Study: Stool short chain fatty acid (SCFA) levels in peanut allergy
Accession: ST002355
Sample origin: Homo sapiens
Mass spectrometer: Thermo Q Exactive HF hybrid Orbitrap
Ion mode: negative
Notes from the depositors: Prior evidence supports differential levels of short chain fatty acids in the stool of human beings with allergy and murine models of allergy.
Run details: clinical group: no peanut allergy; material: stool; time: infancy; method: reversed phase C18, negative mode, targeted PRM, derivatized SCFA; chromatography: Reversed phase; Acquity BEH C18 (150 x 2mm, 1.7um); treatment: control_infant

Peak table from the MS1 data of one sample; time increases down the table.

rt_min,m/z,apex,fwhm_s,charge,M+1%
9.46,228.9029,1.1e4,11,-,-
9.46,181.0159,9.9e3,8,-,-
9.46,312.9358,7.8e3,10,-,-
9.46,307.1054,7.1e3,3,-,-
9.46,223.9020,6.8e3,11,-,-
9.46,327.8974,6.4e3,10,-,-
9.46,264.9096,6.2e3,9,-,-
9.46,166.9548,5.6e3,9,-,-
9.47,393.1726,1.2e4,11,-,-
9.47,166.9260,7.9e3,11,-,-
9.47,293.1798,7.3e3,8,-,-
9.47,332.9226,1.2e4,11,-,-
9.47,201.9058,8.9e3,11,-,-
9.47,228.9602,5.3e3,5,-,-
9.47,232.9982,5.3e3,10,-,-
9.47,207.9843,5.0e3,11,-,-
9.48,219.9501,1.7e4,7,-,-
9.48,199.8993,9.9e3,2,-,-
9.48,414.8905,7.8e3,11,-,-
9.48,171.9465,7.6e3,11,-,-
9.48,172.9820,7.2e3,11,-,-
9.48,196.9465,7.1e3,4,-,-
9.48,460.8575,5.1e3,10,-,-
9.48,227.1289,1.2e4,3,-,-
9.48,333.8953,8.8e3,7,-,-
9.48,386.8630,6.4e3,5,-,-
9.49,292.9872,1.2e4,11,-,-
9.49,186.9335,8.8e3,12,-,-
9.49,333.0162,7.4e3,1,-,-
9.49,174.9139,2.2e4,7,-,-
9.49,187.9414,1.4e4,12,-,-
9.50,427.8593,2.5e4,3,-,-
9.51,346.0427,2.1e4,4,-,-
9.51,369.0814,2.1e4,4,-,-
9.52,304.1432,2.5e4,5,-,-
9.52,382.0508,2.4e4,4,-,-
9.52,196.1168,2.4e4,4,-,-
9.52,376.0143,1.6e4,6,-,-
9.52,278.0938,2.7e4,3,-,-
9.52,380.0515,2.7e4,4,-,-
9.52,365.9852,2.6e4,5,-,-
9.52,152.0457,2.3e4,4,-,-
9.52,434.0286,2.2e4,4,-,-
9.52,442.0046,1.7e4,5,-,-
9.52,387.0542,1.5e4,3,-,-
9.53,315.1396,3.0e4,4,-,-
9.53,340.0092,2.3e4,6,-,-
9.53,331.0200,2.2e4,5,-,-
9.53,478.2477,1.7e4,2,-,-
9.54,303.1165,2.9e4,4,-,-
9.54,191.9301,1.2e4,4,-,-
9.55,180.9230,2.1e4,26,-,-
9.55,304.1231,1.4e4,2,-,-
9.56,196.9409,1.0e4,22,-,-
9.56,171.9464,9.8e3,3,-,-
9.57,300.0995,1.1e4,4,-,-
9.57,176.8167,1.1e4,10,-,-
9.57,242.8756,7.6e3,10,-,-
9.57,300.9196,6.1e3,8,-,-
9.58,215.0097,2.0e4,2,-,-
9.58,302.1086,1.4e4,2,-,-
9.58,226.1106,6.9e3,26,-,-
9.58,218.9702,5.7e3,10,-,-
9.58,280.9385,5.6e3,2,-,-
9.58,397.2214,5.5e3,2,-,-
9.58,329.1270,2.0e4,3,-,-
9.58,199.8984,7.5e3,6,-,-
9.58,304.1048,6.6e3,2,-,-
9.58,228.9603,6.0e3,24,-,-
9.58,191.9307,5.7e3,2,-,-
9.59,162.8928,6.2e3,13,-,-
9.59,364.8785,5.3e3,13,-,-
9.59,456.8794,5.3e3,5,-,-
9.59,239.1893,2.6e4,2,-,-
9.59,336.1763,2.4e4,5,1,23
9.59,174.9973,1.7e4,2,-,-
9.59,339.9116,9.3e3,2,-,-
9.59,187.1335,7.5e3,7,-,-
9.59,379.1569,5.2e3,2,-,-
9.60,227.1289,1.2e4,3,-,-
9.60,223.9020,7.6e3,59,-,-
9.60,365.8898,6.4e3,3,-,-
9.60,323.9008,5.3e3,28,-,-
9.60,182.9881,7.5e3,29,-,-
9.60,219.9311,6.9e3,46,-,-
9.60,444.8919,6.4e3,11,-,-
9.60,433.8375,6.2e3,8,-,-
9.60,176.8836,6.0e3,1,-,-
9.60,317.8927,5.8e3,27,-,-
9.60,191.9311,5.2e3,2,-,-
9.61,277.1846,1.6e4,11,-,-
9.61,150.9821,9.7e3,9,-,-
9.61,388.8744,5.4e3,11,-,-
9.61,252.9241,2.9e4,5,-,-
9.61,308.1568,1.1e4,9,-,-
9.62,209.9212,9.4e3,16,-,-
9.62,352.8727,5.4e3,2,-,-
9.62,301.0583,6.3e3,3,-,-
9.62,254.9212,6.1e3,7,-,-
9.63,166.9260,7.6e3,32,-,-
